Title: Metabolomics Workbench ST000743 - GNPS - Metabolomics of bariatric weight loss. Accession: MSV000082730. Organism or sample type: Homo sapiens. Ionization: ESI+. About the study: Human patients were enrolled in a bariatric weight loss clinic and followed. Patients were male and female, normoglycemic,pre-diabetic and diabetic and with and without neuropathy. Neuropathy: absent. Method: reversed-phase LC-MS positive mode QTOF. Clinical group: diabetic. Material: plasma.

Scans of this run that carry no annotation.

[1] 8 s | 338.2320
mz_array = { 59.0624, 60.0657, 60.0823, 280.0928, 279.1537, 321.2710, 148.8963, 279.0996, 88.1132, 149.0219 };
intensity_array = { 100, 15, 11, 8, 6, 5, 5, 5, 3, 3 };

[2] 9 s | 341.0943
mz_array = { 341.0943, 229.0329, 229.0488, 152.0590, 165.0678, 280.9089, 265.0579, 214.9600, 218.9639, 236.9320 };
intensity_array = { 100, 4, 4, 4, 4, 4, 4, 3, 3, 3 };

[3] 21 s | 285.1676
mz_array = { 179.0350, 177.0378, 71.0362, 88.0614, 142.0812, 73.0330, 155.0258, 268.1511, 243.1015, 90.0592 };
intensity_array = { 100, 66, 30, 22, 10, 10, 8, 7, 6, 6 };

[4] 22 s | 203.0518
mz_array = { 120.9662, 203.0514, 104.9925, 96.9209 };
intensity_array = { 100, 26, 4, 4 };

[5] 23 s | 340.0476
mz_array = { 242.0766, 183.0044, 176.0116, 114.8919, 258.0296, 257.9901, 241.9970, 165.9646, 112.8972, 323.0906 };
intensity_array = { 100, 20, 11, 9, 8, 7, 7, 5, 5, 4 };

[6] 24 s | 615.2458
mz_array = { 615.2474, 292.8756, 516.8638, 597.2407, 294.8736, 318.9181, 316.9201, 112.8946, 136.9380, 336.8916 };
intensity_array = { 100, 36, 33, 26, 24, 22, 21, 20, 19, 17 };

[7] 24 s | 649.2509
mz_array = { 292.8745, 649.2547, 294.8760, 550.7917, 136.9411, 234.9159, 316.9194, 112.8956, 300.9442, 452.8072 };
intensity_array = { 100, 85, 85, 54, 50, 45, 42, 41, 37, 31 };

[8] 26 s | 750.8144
mz_array = { 750.8091, 292.8770, 472.8573, 570.8331, 554.8589, 652.8265, 316.9201, 456.8819, 652.8484, 488.8319 };
intensity_array = { 100, 60, 36, 34, 24, 18, 17, 13, 12, 10 };

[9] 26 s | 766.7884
mz_array = { 766.7852, 292.8766, 570.8367, 488.8327, 586.8088, 668.8188, 472.8566, 308.8523, 316.9224, 332.8913 };
intensity_array = { 100, 37, 35, 29, 29, 24, 22, 15, 12, 9 };

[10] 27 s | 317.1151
mz_array = { 136.9398, 218.9436, 317.1160, 234.9178 };
intensity_array = { 100, 49, 32, 23 };

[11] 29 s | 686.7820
mz_array = { 588.8185, 425.1359, 626.7418, 409.1633, 294.8701, 490.8315, 588.8556, 528.7703, 310.8477, 176.8764 };
intensity_array = { 100, 92, 66, 58, 56, 49, 42, 42, 40, 38 };

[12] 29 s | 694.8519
mz_array = { 579.5424, 425.1362, 694.8463, 596.8777, 316.9204, 634.8047, 659.1707, 176.8743, 496.9056, 218.9445 };
intensity_array = { 100, 84, 67, 66, 37, 36, 30, 30, 29, 27 };

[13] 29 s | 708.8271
mz_array = { 425.1381, 234.9184, 512.8755, 610.8474, 332.8924, 610.7888, 453.1728, 648.6904, 218.9383, 136.9410 };
intensity_array = { 100, 63, 59, 54, 52, 36, 34, 31, 29, 25 };

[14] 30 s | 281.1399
mz_array = { 135.0798, 151.0268, 150.0251, 107.0860, 149.0220, 69.0349, 147.0655, 207.0922, 119.0841, 133.0653 };
intensity_array = { 100, 49, 47, 39, 29, 17, 15, 14, 12, 11 };

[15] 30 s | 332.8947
mz_array = { 136.9404, 234.9175, 332.8953 };
intensity_array = { 100, 87, 37 };

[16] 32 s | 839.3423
mz_array = { 453.1671, 425.1362, 839.3411 };
intensity_array = { 100, 58, 13 };

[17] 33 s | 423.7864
mz_array = { 347.0267, 346.0234, 379.9305, 378.2656, 379.9551, 326.2245, 138.9439, 114.8936, 215.0541, 363.8345 };
intensity_array = { 100, 59, 51, 25, 19, 18, 12, 10, 10, 6 };

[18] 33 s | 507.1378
mz_array = { 425.1373, 507.1414, 409.1635 };
intensity_array = { 100, 10, 5 };

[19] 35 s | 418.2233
mz_array = { 418.2217, 119.0853, 120.0890, 401.1998, 121.0922, 135.0826, 383.2440, 136.0848, 105.0660, 401.1601 };
intensity_array = { 100, 40, 36, 15, 13, 6, 4, 3, 3, 3 };

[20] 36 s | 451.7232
mz_array = { 416.3230, 415.2988, 434.3210, 435.1585, 415.3325, 398.3209, 354.0758, 435.3026, 433.3253, 241.1936 };
intensity_array = { 100, 79, 60, 53, 32, 26, 22, 16, 12, 12 };

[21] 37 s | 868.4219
mz_array = { 453.1664, 454.1707 };
intensity_array = { 100, 93 };

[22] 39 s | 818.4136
mz_array = { 415.2118, 432.2382, 818.4148, 387.1827, 404.2077, 119.0859, 281.1384 };
intensity_array = { 100, 54, 41, 28, 17, 9, 5 };

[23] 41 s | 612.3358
mz_array = { 612.3420, 198.1272, 552.1386, 454.1733, 595.1738, 453.1729, 198.1552, 438.1894, 551.1349, 565.1758 };
intensity_array = { 100, 90, 73, 15, 12, 12, 5, 3, 3, 3 };

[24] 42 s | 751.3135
mz_array = { 437.1941, 751.3104, 337.1059, 453.1695 };
intensity_array = { 100, 19, 12, 10 };

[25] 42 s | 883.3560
mz_array = { 453.1656, 469.1807, 455.1722, 468.1839, 437.1964, 454.1732, 467.1873 };
intensity_array = { 100, 87, 17, 14, 14, 11, 4 };

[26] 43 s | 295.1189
mz_array = { 133.0635, 295.1202, 277.2218, 165.0169, 105.0691, 221.1164, 249.2211, 162.0989, 277.1057, 79.0564 };
intensity_array = { 100, 98, 38, 12, 11, 8, 8, 7, 6, 5 };

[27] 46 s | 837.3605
mz_array = { 423.1595, 453.1675, 422.2249, 423.2226, 421.2202, 437.1929, 421.9324, 451.2138, 422.9334, 455.1716 };
intensity_array = { 100, 89, 31, 29, 21, 20, 12, 11, 9, 7 };

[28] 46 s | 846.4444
mz_array = { 415.2122, 432.2393, 846.4446, 119.0858, 281.1390 };
intensity_array = { 100, 32, 17, 9, 8 };

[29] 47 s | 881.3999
mz_array = { 467.1846, 453.1686, 881.3893 };
intensity_array = { 100, 28, 23 };

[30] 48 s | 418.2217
mz_array = { 418.2192, 119.0850, 120.0887, 121.0919, 135.0780, 136.0830, 133.0632, 401.2007, 249.1111, 267.1239 };
intensity_array = { 100, 37, 33, 12, 5, 5, 4, 3, 3, 2 };
